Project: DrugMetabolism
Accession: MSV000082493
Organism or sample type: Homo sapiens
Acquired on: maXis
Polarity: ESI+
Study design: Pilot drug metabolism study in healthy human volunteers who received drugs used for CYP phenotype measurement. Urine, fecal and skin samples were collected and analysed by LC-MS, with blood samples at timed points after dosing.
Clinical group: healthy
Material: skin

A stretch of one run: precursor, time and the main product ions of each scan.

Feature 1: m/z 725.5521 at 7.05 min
ABUNDANT: 663.460, 664.455, 551.323, 607.396, 115.071. LESS ABUNDANT: 269.247, 665.471, 91.051, 243.179, 439.210, 608.398, 496.285, 495.259, 175.134, 117.088, 115.111, 161.118, 552.326, 411.362, 723.575, 116.075, 721.885.

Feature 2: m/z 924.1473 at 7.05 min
ABUNDANT: 924.147. LESS ABUNDANT: 921.672, 217.179, 159.134, 207.147, 175.133, 922.008. LOW ABUNDANCE: 922.164, 738.507, 233.174, 101.091, 302.202, 921.186, 147.051, 603.413, 117.089, 311.211, 854.571, 279.199, 360.249, 149.051, 214.140.

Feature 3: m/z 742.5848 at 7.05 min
ABUNDANT: 117.088, 175.131. LESS ABUNDANT: 233.171, 433.301, 742.589, 137.106, 108.084, 115.072, 739.564, 91.051, 166.124, 674.350, 176.136, 99.077, 173.146, 465.338. LOW ABUNDANCE: 283.262, 349.253, 131.083, 158.124, 371.245, 195.149.

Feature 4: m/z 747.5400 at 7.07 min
ABUNDANT: 747.537. LESS ABUNDANT: 115.071. LOW ABUNDANCE: 117.087, 108.082, 331.231, 157.097, 186.125, 195.150, 175.133, 215.147, 166.127, 407.304, 157.114, 313.200, 101.091, 737.503, 519.331, 273.184, 99.075, 87.043, 680.474, 349.257.

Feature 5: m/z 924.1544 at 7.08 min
ABUNDANT: 924.146. LOW ABUNDANCE: 921.665, 159.133, 101.095, 175.136, 261.131, 273.189, 117.089, 922.018, 922.120, 217.179, 302.716, 415.329, 207.139, 302.225, 793.535, 243.148, 166.131, 359.244, 214.136, 505.326, 272.175.

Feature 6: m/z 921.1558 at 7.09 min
ABUNDANT: 917.695, 331.231, 917.136, 175.135, 916.613, 217.175, 917.624. LESS ABUNDANT: 101.093, 679.456, 186.125, 159.138, 302.207, 917.274, 117.087, 273.185, 918.687, 81.025, 921.153, 337.104, 157.100, 159.111, 796.558.

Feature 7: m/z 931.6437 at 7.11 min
ABUNDANT: 931.644. LESS ABUNDANT: 929.680, 929.159. LOW ABUNDANCE: 159.134, 133.083, 233.174, 456.305, 341.342, 767.045, 186.129, 244.161, 621.460, 633.744, 95.085, 366.234, 852.038, 571.342, 167.135, 282.236, 849.972, 930.124, 99.070.

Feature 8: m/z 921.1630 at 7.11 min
ABUNDANT: 175.130, 737.507, 917.586, 917.630, 186.120, 273.190. LESS ABUNDANT: 217.177, 244.158, 159.138, 407.314, 505.342, 918.696, 679.452, 331.733, 918.135, 290.725, 115.074, 796.538, 271.131, 302.209, 204.153, 921.160.

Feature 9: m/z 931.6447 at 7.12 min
ABUNDANT: 931.644. LESS ABUNDANT: 159.134. LOW ABUNDANCE: 929.675, 117.088, 505.333, 563.388, 478.348, 413.226, 621.421, 774.988, 929.160, 725.116, 895.484, 386.244, 233.180, 800.075, 924.755, 265.192, 294.208, 929.622, 101.093, 175.132.

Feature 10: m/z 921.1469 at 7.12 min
ABUNDANT: 389.248, 621.419, 235.165, 505.333, 917.099, 233.175, 564.383, 175.131, 117.091, 916.941, 796.548, 917.623, 563.383, 186.121, 157.119, 244.169, 447.293, 680.459, 917.686. LESS ABUNDANT: 81.027, 224.066, 897.247.

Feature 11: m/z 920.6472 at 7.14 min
ABUNDANT: 186.120, 795.547, 679.452, 273.181, 244.168, 159.140, 505.341. LESS ABUNDANT: 157.101, 293.205, 331.231, 621.415, 916.618, 917.691, 217.183, 738.507, 911.673, 292.225, 918.137, 101.089, 389.246, 115.073, 369.763.

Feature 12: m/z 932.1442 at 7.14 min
ABUNDANT: 932.144. LESS ABUNDANT: 929.668. LOW ABUNDANCE: 930.632, 159.136, 930.158, 795.536, 186.128, 679.453, 175.128, 203.154, 929.153, 338.129, 157.107, 448.281, 760.118, 147.045, 928.153, 928.651, 273.131, 718.067, 247.168, 273.185.
